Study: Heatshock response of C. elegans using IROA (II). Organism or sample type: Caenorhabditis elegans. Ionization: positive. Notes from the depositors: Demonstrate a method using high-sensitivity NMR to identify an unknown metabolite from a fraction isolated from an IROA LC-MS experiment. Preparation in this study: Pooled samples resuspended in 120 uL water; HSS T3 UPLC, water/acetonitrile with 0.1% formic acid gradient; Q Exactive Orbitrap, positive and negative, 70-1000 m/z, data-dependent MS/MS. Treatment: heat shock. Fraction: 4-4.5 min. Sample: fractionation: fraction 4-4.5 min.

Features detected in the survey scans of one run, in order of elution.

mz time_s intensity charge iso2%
337.105 656 5.0e6 1 2
149.060 656 3.9e6 1 -
332.149 656 2.5e6 1 -
315.123 656 2.1e6 1 -
281.247 656 5.4e5 - -
81.045 657 2.0e6 - -
352.248 658 5.6e5 1 -
558.422 658 4.9e5 1 -
514.396 659 8.1e5 1 -
500.367 660 1.1e6 1 -
480.300 660 8.8e5 - -
470.370 660 1.5e6 1 -
497.357 660 8.2e5 - -
791.655 660 6.6e5 - -
522.357 660 5.2e5 - -
426.344 661 2.9e6 1 -
792.659 661 5.4e5 - -
496.355 661 4.8e5 - -
84.081 661 4.2e6 - -
338.291 661 1.9e6 1 -
374.326 661 5.0e5 - -
101.096 661 2.9e6 - -
378.213 661 1.8e6 - -
89.059 661 8.9e5 - -
321.264 661 7.7e5 - -
387.274 662 7.4e5 - -
366.287 662 2.6e6 - -
355.209 662 1.0e6 - -
355.225 662 1.0e6 - -
164.137 662 5.1e5 - -
372.245 662 3.4e6 - -
331.249 662 2.2e6 - -
368.303 662 1.4e6 - -
349.260 662 1.4e6 - -
353.372 662 9.1e5 - -
355.106 662 8.0e5 - -
452.360 662 6.8e5 - -
438.344 662 6.2e5 - -
88.570 663 8.2e5 - -
88.821 663 6.8e5 - -
394.318 663 6.6e5 - -
101.094 663 6.4e5 - -
387.216 663 6.3e5 - -
130.087 663 4.8e5 - -
375.215 663 5.1e6 1 8
101.096 663 4.5e6 - -
410.348 663 1.8e6 - -
119.071 663 1.5e6 - -
355.110 663 1.2e6 - -
107.071 663 9.6e5 - -
353.755 663 9.5e5 - -
353.579 663 6.8e5 - -
354.823 663 6.0e5 - -
367.288 663 5.4e5 - -
145.123 663 5.0e5 - -
88.696 663 8.7e5 - -
87.044 664 1.1e6 - -
373.249 664 5.3e5 - -
89.060 664 1.4e6 - -
332.252 664 6.6e5 - -
485.359 664 2.2e6 - -
81.045 664 2.0e6 - -
484.355 664 1.3e6 - -
483.351 664 8.1e5 - -
424.329 664 7.0e5 - -
489.281 664 5.7e5 - -
198.186 664 5.3e5 - -
467.298 665 4.6e6 - -
466.294 665 4.3e6 - -
486.361 665 3.0e6 - -
468.302 665 2.6e6 1 14
354.116 665 1.9e6 - -
488.368 665 1.9e6 - -
88.112 665 5.8e5 - -
487.365 665 2.8e6 - -
488.276 665 5.5e5 - -
523.360 666 7.3e5 - -
522.358 666 6.5e5 - -
105.042 666 1.6e6 1 -
115.076 666 1.0e6 - -
337.236 666 1.0e6 1 -
113.096 666 8.6e5 - -
559.393 666 5.1e5 - -
455.297 667 1.0e6 - -
454.293 668 1.1e6 - -
537.380 669 7.6e5 2 -
456.300 669 5.0e5 - -
116.107 669 5.2e6 - -
124.087 669 2.4e6 - -
389.251 669 1.9e6 1 -
515.367 670 1.3e6 2 -
222.098 670 6.2e5 - -
293.211 670 5.1e5 - -
914.524 671 7.1e5 1 21
148.025 671 6.2e5 - -
338.290 672 5.0e6 1 -
315.214 672 4.1e6 1 -
131.107 672 2.0e6 1 -
293.232 672 1.4e6 1 -
351.285 672 1.3e6 1 -
